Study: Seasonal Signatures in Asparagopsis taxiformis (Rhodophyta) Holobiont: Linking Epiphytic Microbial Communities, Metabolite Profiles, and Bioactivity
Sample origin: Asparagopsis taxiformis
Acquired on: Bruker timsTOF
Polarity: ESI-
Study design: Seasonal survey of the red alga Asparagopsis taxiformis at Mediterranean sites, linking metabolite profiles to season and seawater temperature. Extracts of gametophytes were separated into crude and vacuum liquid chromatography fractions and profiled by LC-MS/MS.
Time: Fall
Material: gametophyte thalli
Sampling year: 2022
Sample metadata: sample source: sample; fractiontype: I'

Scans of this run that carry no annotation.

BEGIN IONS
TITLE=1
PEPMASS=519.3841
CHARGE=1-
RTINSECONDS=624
473.384 100
474.387 37
219.086 10
475.390 8
END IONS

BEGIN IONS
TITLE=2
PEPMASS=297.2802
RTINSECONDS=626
221.067 100
297.277 78
239.079 20
281.035 15
END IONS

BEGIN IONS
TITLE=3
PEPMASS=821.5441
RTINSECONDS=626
821.546 100
126.905 16
775.522 12
END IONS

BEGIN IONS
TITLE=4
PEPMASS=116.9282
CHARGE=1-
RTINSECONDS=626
116.929 100
100.926 46
END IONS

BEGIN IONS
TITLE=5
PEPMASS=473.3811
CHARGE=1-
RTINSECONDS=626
473.385 100
219.090 33
457.355 14
387.274 9
END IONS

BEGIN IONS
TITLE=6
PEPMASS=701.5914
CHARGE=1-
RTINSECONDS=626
641.573 100
642.574 50
312.291 17
643.577 9
476.276 5
313.295 4
456.271 3
126.904 3
313.285 2
284.998 2
END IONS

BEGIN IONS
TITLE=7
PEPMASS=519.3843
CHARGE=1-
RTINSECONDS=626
473.384 100
474.387 49
475.386 12
180.828 6
END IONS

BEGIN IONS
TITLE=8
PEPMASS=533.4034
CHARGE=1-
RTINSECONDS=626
473.385 100
474.388 37
475.387 9
END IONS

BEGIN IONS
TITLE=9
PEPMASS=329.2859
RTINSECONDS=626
329.288 100
311.277 16
313.258 11
284.266 3
312.279 3
295.245 3
314.259 2
283.263 2
291.799 2
END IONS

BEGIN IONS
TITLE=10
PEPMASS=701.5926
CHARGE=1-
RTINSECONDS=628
641.573 100
642.573 51
312.292 14
643.580 12
313.295 5
496.282 5
516.285 4
264.986 3
476.272 2
654.600 2
END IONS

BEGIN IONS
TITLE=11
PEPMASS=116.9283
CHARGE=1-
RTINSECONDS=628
116.928 100
100.926 47
END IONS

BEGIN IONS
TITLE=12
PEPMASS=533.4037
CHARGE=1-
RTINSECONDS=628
473.384 100
474.388 44
475.383 9
126.906 2
387.277 2
END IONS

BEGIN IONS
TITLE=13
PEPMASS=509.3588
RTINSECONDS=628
116.932 100
426.127 82
END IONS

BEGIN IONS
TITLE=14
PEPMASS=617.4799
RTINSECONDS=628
363.185 100
531.371 99
601.450 91
617.484 46
602.452 35
532.378 25
603.454 23
532.362 17
364.192 16
533.382 14
365.175 12
269.254 9
END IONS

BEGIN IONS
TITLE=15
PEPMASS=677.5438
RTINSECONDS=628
126.905 100
617.481 27
618.487 20
END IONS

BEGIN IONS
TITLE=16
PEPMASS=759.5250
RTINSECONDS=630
116.929 100
227.202 70
253.217 59
117.928 12
463.289 12
489.309 10
235.081 8
699.504 6
329.284 6
114.934 6
254.222 5
161.100 5
490.312 4
757.525 4
490.327 4
228.207 4
283.264 4
759.528 4
END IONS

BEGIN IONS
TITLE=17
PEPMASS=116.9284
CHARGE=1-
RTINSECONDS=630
116.929 100
100.926 41
END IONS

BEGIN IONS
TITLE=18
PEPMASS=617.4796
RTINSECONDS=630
601.449 100
363.184 71
531.374 63
617.484 48
532.374 32
602.450 27
603.452 16
364.184 14
364.188 14
533.376 12
112.985 10
365.187 7
END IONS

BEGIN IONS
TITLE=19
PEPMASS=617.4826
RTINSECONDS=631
601.452 100
531.372 72
363.184 69
617.475 40
532.371 29
602.450 29
603.453 20
364.182 19
365.184 10
381.197 10
531.424 9
533.374 8
284.267 8
END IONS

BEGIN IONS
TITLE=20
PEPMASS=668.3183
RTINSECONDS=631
116.929 100
126.906 35
312.293 35
189.013 25
534.335 24
151.003 23
339.330 23
END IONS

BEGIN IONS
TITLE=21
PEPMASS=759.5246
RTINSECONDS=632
116.929 100
227.202 48
253.218 26
117.928 19
161.100 11
463.285 9
126.904 7
284.264 6
114.934 6
699.511 6
489.310 5
329.283 5
254.219 5
759.514 5
END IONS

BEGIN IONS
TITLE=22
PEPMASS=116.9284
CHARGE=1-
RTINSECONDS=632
116.928 100
100.926 56
END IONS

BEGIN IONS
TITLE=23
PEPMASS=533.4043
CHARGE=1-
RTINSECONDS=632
473.385 100
474.386 30
475.388 5
END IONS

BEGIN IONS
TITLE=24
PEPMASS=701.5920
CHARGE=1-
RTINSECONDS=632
641.573 100
642.576 51
643.580 11
312.291 9
313.293 3
116.928 2
227.203 2
END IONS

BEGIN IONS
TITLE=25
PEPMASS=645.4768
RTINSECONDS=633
645.469 100
255.234 52
643.589 18
END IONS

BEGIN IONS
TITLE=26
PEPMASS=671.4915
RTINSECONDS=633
116.929 100
671.492 51
612.327 31
281.251 29
339.329 27
533.349 22
534.364 22
593.319 22
END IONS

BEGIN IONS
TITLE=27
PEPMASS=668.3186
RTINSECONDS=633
116.929 100
126.906 28
365.196 25
339.332 23
534.353 20
END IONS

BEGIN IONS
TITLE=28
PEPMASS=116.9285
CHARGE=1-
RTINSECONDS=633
116.928 100
100.926 54
END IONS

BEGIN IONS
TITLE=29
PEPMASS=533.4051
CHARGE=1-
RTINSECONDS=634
473.385 100
474.388 35
475.388 8
126.906 2
END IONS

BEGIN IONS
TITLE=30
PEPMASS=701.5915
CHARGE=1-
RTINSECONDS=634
641.571 100
642.575 51
643.572 10
312.293 9
313.295 4
227.201 2
654.605 2
END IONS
